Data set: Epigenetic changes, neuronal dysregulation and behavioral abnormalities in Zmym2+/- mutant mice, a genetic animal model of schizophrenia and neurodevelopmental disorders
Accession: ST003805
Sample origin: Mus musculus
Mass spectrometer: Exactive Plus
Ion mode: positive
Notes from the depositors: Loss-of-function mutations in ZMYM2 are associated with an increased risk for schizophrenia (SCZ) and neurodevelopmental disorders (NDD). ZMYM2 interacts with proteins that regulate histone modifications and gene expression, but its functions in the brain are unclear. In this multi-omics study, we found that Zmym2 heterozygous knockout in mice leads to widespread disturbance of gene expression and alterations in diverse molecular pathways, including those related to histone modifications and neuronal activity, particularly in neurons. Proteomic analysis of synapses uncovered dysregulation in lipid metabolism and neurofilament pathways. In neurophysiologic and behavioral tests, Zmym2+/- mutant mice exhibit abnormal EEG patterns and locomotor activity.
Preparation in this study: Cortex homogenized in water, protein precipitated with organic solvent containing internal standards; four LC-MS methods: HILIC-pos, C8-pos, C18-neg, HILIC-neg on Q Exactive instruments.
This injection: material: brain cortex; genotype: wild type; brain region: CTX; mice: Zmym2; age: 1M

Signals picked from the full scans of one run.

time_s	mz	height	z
586	512.432	1.6e5	-
586	830.607	1.4e5	1
586	866.593	1.1e5	-
586	904.658	1.1e5	-
586	660.593	9.8e4	-
586	892.682	8.5e4	-
586	950.644	8.0e4	-
587	563.542	1.4e5	1
587	569.435	1.2e5	-
587	851.644	1.1e5	-
587	998.291	9.5e4	1
587	389.306	9.1e4	-
587	656.598	1.4e5	-
587	426.320	1.3e5	2
587	287.082	8.4e4	-
587	903.655	1.9e5	-
587	858.681	1.0e5	1
587	377.269	9.5e4	-
587	812.546	8.2e4	-
587	1000.289	8.2e4	-
587	385.274	8.1e4	-
587	830.670	7.5e4	-
588	553.461	2.9e5	1
588	653.550	1.3e5	-
588	457.272	1.2e5	-
588	610.506	7.5e4	-
588	686.440	8.5e4	-
588	685.598	7.6e4	-
588	556.531	1.0e5	1
588	816.692	7.6e5	1
588	670.579	3.4e5	1
588	691.508	1.0e5	-
589	675.534	4.3e5	1
589	828.589	3.0e5	1
589	744.592	3.0e5	1
589	780.669	2.3e5	1
589	252.046	2.3e5	-
589	835.628	1.3e5	-
589	854.653	9.2e4	-
589	768.636	8.0e4	-
589	836.636	2.4e5	1
589	360.324	1.4e5	-
589	684.595	1.2e5	-
589	654.640	8.6e4	-
589	850.571	1.1e5	1
589	732.649	7.5e4	-
589	800.619	4.0e5	1
589	922.772	1.2e5	-
590	660.570	1.0e5	-
590	677.550	2.6e5	1
590	758.651	1.5e5	-
590	270.978	1.1e5	-
590	661.518	6.0e5	1
590	864.647	4.6e5	-
590	577.482	1.2e5	1
590	829.655	1.0e5	-
590	342.309	8.5e4	-
590	749.592	8.4e4	-
591	908.652	4.3e5	1
591	604.604	4.0e5	1
591	952.615	2.2e5	1
591	623.562	1.2e5	-
591	824.699	5.1e5	1
591	605.551	3.2e5	1
591	637.597	9.0e4	-
591	695.560	5.1e5	1
591	804.649	3.0e5	1
591	627.534	2.5e5	-
591	865.650	2.3e5	-
591	930.636	1.1e5	-
591	686.610	1.0e5	1
592	339.290	4.7e5	1
592	690.604	6.3e5	1
592	622.578	2.6e5	1
592	636.594	1.8e5	-
592	655.568	9.5e4	-
592	745.639	9.1e4	-
592	704.621	2.4e5	1
592	672.594	2.4e5	1
592	855.693	1.7e5	1
592	607.568	1.2e5	-
592	638.609	1.1e5	-
592	383.353	1.1e5	-
592	365.306	8.9e4	-
592	584.453	7.8e4	-
592	458.421	7.6e4	-
592	782.570	1.8e5	1
592	660.594	1.4e5	-
592	890.667	1.0e5	1
592	361.274	9.7e4	-
592	484.437	8.8e4	-
592	357.301	8.6e4	-
592	626.501	8.6e4	-
592	388.343	8.5e4	-
592	486.416	8.3e4	-
592	472.401	8.0e4	-
593	918.663	4.7e5	1
593	572.526	3.6e5	1
593	542.443	1.0e5	-
593	935.654	4.9e5	1
